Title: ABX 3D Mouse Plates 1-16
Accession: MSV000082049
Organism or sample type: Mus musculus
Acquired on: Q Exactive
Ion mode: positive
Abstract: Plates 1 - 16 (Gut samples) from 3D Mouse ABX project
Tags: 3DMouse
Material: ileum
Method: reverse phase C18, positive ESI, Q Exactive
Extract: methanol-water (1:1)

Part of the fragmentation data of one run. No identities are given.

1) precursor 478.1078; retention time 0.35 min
    88.040: 5
    129.102: 5
    142.086: 5
    147.022: 5
    151.984: 17
    152.056: 4
    184.097: 5
    259.112: 6
    293.099: 5
    380.132: 100
    381.136: 7
    433.517: 4
    464.668: 4
    478.109: 11

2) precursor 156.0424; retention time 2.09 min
    53.940: 2
    72.937: 33
    74.097: 15
    74.938: 1
    90.948: 15
    108.959: 8
    113.964: 36
    115.964: 2
    130.063: 13
    131.974: 24
    132.959: 4
    132.977: 1
    144.966: 2
    156.042: 100

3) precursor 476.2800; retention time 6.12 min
    120.966: 17
    130.984: 2
    145.998: 3
    195.003: 11
    202.185: 3
    246.283: 3
    313.273: 37
    353.267: 3
    415.223: 22
    433.233: 100
    434.237: 5
    476.276: 18

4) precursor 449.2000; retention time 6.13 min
    59.065: 5
    85.016: 5
    124.127: 6
    154.942: 12
    172.953: 76
    175.183: 5
    190.963: 21
    192.956: 5
    210.968: 23
    228.978: 41
    246.988: 11
    393.172: 7
    431.189: 8
    449.198: 100

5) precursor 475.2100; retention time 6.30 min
    56.938: 3
    73.036: 3
    154.941: 6
    172.952: 43
    190.963: 16
    210.968: 20
    214.991: 3
    228.979: 26
    321.209: 5
    338.173: 4
    339.221: 12
    357.051: 4
    457.206: 14
    475.213: 100

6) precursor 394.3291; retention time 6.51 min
    78.910: 4
    90.045: 3
    335.168: 15
    394.330: 100

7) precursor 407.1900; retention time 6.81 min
    72.937: 2
    90.948: 3
    146.974: 3
    241.051: 3
    255.068: 2
    275.073: 2
    281.100: 3
    283.116: 3
    329.120: 9
    331.136: 13
    332.148: 3
    333.152: 100
    334.154: 17
    407.189: 3

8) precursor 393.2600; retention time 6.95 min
    66.021: 6
    66.928: 6
    125.852: 9
    169.092: 8
    318.338: 9
    353.180: 13
    371.188: 36
    393.259: 100

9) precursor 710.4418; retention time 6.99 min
    72.938: 8
    151.977: 9
    238.066: 15
    252.080: 14
    256.076: 19
    306.127: 18
    307.133: 16
    308.143: 100
    309.150: 45
    311.258: 60
    326.154: 21
    327.162: 51
    382.181: 35
    383.187: 10

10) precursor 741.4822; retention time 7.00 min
    58.919: 1
    70.881: 1
    127.154: 1
    197.016: 1
    293.178: 23
    294.182: 2
    311.189: 100
    312.192: 6
    329.199: 17
    367.217: 26
    413.222: 14
    414.232: 2

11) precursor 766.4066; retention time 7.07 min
    64.925: 5
    70.066: 6
    84.044: 5
    88.998: 10
    299.196: 100
    317.179: 11
    402.146: 28
    463.813: 6
    531.019: 6
    766.404: 33

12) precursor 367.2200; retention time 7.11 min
    293.178: 33
    311.189: 100
    312.192: 7
    329.202: 13
    330.400: 7

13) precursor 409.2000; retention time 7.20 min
    237.057: 3
    243.068: 2
    255.067: 4
    283.116: 3
    329.120: 2
    331.136: 8
    333.151: 22
    334.160: 3
    335.167: 100
    336.170: 10
    351.163: 4
    353.178: 3
    376.193: 2
    409.205: 4

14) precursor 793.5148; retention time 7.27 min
    86.097: 2
    213.841: 1
    234.786: 1
    319.195: 74
    320.198: 5
    337.205: 100
    338.209: 7
    355.216: 2
    360.223: 2
    393.232: 39
    394.237: 2
    439.238: 6

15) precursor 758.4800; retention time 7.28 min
    203.083: 3
    216.007: 3
    238.068: 3
    252.082: 3
    330.166: 18
    331.172: 100
    332.176: 12
    348.175: 3
    404.201: 29

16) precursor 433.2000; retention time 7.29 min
    81.070: 5
    90.876: 5
    90.948: 7
    91.926: 6
    97.045: 4
    112.072: 5
    113.000: 21
    165.000: 10
    169.026: 51
    184.073: 5
    214.043: 5
    357.149: 8
    359.167: 100
    360.172: 10

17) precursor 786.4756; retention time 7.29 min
    140.114: 9
    308.808: 9
    319.196: 39
    320.197: 12
    333.045: 9
    335.166: 72
    337.205: 77
    338.209: 17
    359.167: 100
    386.330: 8
    393.186: 9
    393.234: 29
    470.750: 8
    472.450: 8

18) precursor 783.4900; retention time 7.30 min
    86.097: 3
    129.069: 3
    196.813: 3
    319.194: 79
    320.198: 5
    337.205: 100
    338.209: 5
    355.220: 3
    393.232: 46
    394.233: 4
    424.369: 3
    429.208: 6

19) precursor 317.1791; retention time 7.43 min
    56.965: 4
    216.946: 3
    235.742: 3
    317.179: 100

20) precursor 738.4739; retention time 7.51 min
    62.036: 3
    84.924: 4
    129.106: 3
    141.165: 4
    334.160: 30
    335.167: 100
    336.171: 18
    337.275: 7
    338.296: 4
    351.246: 3

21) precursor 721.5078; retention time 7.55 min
    53.038: 3
    53.923: 2
    58.081: 2
    86.096: 5
    99.865: 2
    104.107: 3
    106.895: 3
    125.000: 4
    184.073: 63
    381.787: 3
    526.867: 3
    688.156: 3
    721.509: 100

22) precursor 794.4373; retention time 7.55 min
    88.998: 42
    137.021: 6
    137.055: 7
    261.911: 7
    268.775: 7
    301.212: 50
    319.194: 11
    325.211: 100
    390.789: 7
    404.165: 9
    705.371: 7
    775.623: 9
    794.426: 22

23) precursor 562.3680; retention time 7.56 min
    55.935: 51
    72.937: 24
    90.948: 32
    129.971: 17
    151.977: 42
    238.064: 23
    251.072: 25
    252.082: 28
    255.067: 23
    256.076: 34
    269.084: 36
    270.091: 17
    306.127: 29
    308.143: 100

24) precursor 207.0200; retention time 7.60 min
    57.935: 1
    81.070: 1
    102.956: 1
    109.102: 1
    115.964: 100
    116.972: 5
    131.974: 2
    133.975: 52
    147.117: 1
    148.087: 1
    156.991: 5
    165.114: 2
    165.992: 6
    184.002: 13

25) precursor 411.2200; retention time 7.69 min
    72.937: 6
    90.948: 5
    146.974: 9
    255.067: 6
    333.151: 12
    335.167: 52
    336.172: 16
    337.182: 85
    338.185: 10
    353.178: 8
    355.193: 100
    356.197: 11
    378.210: 7
    411.221: 12

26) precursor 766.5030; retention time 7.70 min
    72.937: 4
    90.948: 9
    238.064: 10
    252.081: 9
    256.076: 14
    334.159: 16
    335.166: 16
    336.175: 100
    337.182: 39
    339.290: 42
    354.187: 4
    355.193: 34
    410.213: 24
    411.223: 8

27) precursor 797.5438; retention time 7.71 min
    51.053: 2
    53.052: 2
    265.246: 2
    321.210: 40
    339.221: 100
    340.224: 6
    357.232: 6
    395.249: 27
    441.251: 17
    607.658: 3

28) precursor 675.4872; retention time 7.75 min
    306.271: 3
    319.195: 66
    320.199: 8
    321.211: 27
    337.205: 100
    338.209: 5
    339.221: 73
    340.225: 5
    357.232: 4
    383.418: 2
    384.699: 2
    395.249: 11
    675.486: 3

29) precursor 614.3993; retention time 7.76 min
    55.935: 11
    90.948: 10
    165.971: 5
    183.982: 6
    255.067: 9
    256.075: 6
    275.073: 12
    277.089: 16
    278.096: 14
    295.099: 15
    330.130: 5
    332.143: 12
    334.159: 100
    335.163: 16

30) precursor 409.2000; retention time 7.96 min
    53.046: 3
    55.040: 3
    55.935: 3
    116.918: 3
    210.270: 4
    258.160: 3
    278.165: 4
    294.949: 4
    331.134: 5
    333.150: 28
    335.167: 100
    336.171: 15
    409.202: 5

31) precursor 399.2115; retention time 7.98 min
    57.070: 45
    71.086: 4
    184.074: 25
    264.270: 7
    399.211: 100

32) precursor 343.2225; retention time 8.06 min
    61.921: 5
    285.048: 9
    299.231: 11
    343.223: 100

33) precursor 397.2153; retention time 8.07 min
    118.967: 44
    132.996: 22
    147.012: 23
    160.991: 26
    175.007: 69
    176.986: 79
    179.001: 59
    191.001: 97
    193.017: 26
    205.016: 32
    315.162: 28
    332.183: 27
    333.174: 100
    351.184: 63

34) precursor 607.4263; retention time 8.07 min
    55.935: 100
    71.930: 27
    72.937: 55
    90.948: 96
    108.959: 51
    113.977: 38
    129.971: 40
    131.987: 49
    142.008: 31
    151.977: 65
    201.993: 27
    310.159: 63
    329.179: 50
    347.190: 29

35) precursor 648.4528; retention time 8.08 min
    55.935: 50
    72.938: 30
    90.948: 46
    95.016: 30
    108.959: 13
    113.977: 13
    117.037: 100
    129.971: 25
    131.987: 15
    151.977: 35
    201.992: 13
    310.159: 64
    329.177: 26
    347.187: 11

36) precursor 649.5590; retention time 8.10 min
    55.935: 6
    72.937: 5
    90.948: 12
    95.016: 26
    99.026: 5
    117.037: 100
    131.951: 4
    131.987: 5
    135.047: 13
    151.978: 4
    201.993: 4
    310.159: 6
    311.161: 5
    337.204: 6

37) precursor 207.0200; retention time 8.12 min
    92.948: 1
    113.964: 4
    115.964: 100
    116.972: 5
    131.974: 1
    133.975: 44
    145.854: 1
    154.173: 1
    156.991: 5
    165.114: 3
    165.991: 6
    184.002: 12

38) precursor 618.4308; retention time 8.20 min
    55.935: 42
    72.937: 13
    90.948: 27
    131.987: 24
    151.977: 40
    238.066: 29
    251.073: 22
    252.081: 31
    256.076: 40
    265.088: 11
    269.084: 28
    270.092: 28
    334.159: 35
    336.174: 100

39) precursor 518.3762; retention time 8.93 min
    57.070: 5
    117.142: 5
    249.068: 12
    280.227: 5
    305.129: 45
    361.194: 100
    362.199: 8
    417.255: 44
    440.693: 6
    473.316: 36

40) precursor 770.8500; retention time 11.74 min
    63.091: 5
    63.094: 4
    68.040: 5
    90.977: 39
    151.972: 5
    158.964: 57
    226.952: 100
    227.259: 6
    362.927: 12
    390.935: 5
    486.848: 6
    758.350: 7

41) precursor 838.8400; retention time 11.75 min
    90.977: 44
    158.965: 39
    180.034: 6
    226.952: 100
    243.081: 6
    362.930: 8
    550.498: 7
    739.643: 6

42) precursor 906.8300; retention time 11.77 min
    90.977: 42
    158.964: 53
    226.952: 100
    294.939: 2
    362.927: 18
    430.914: 13
    659.316: 1
    892.555: 1

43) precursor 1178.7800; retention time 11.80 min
    90.977: 31
    158.964: 38
    226.952: 100
    227.956: 3
    294.940: 2
    362.927: 16
    430.914: 12
    498.903: 5
    566.890: 3
    1175.874: 1

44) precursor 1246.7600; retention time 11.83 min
    56.958: 4
    64.978: 5
    90.977: 42
    158.965: 36
    226.952: 100
    250.987: 5
    362.929: 9
    430.916: 8
    597.094: 6
    599.047: 6
    790.873: 5

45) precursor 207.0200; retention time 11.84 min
    84.946: 1
    102.956: 1
    113.964: 1
    115.964: 100
    116.972: 7
    124.087: 2
    133.975: 47
    138.980: 2
    142.975: 2
    148.087: 1
    156.991: 4
    165.114: 2
    165.991: 6
    184.002: 12
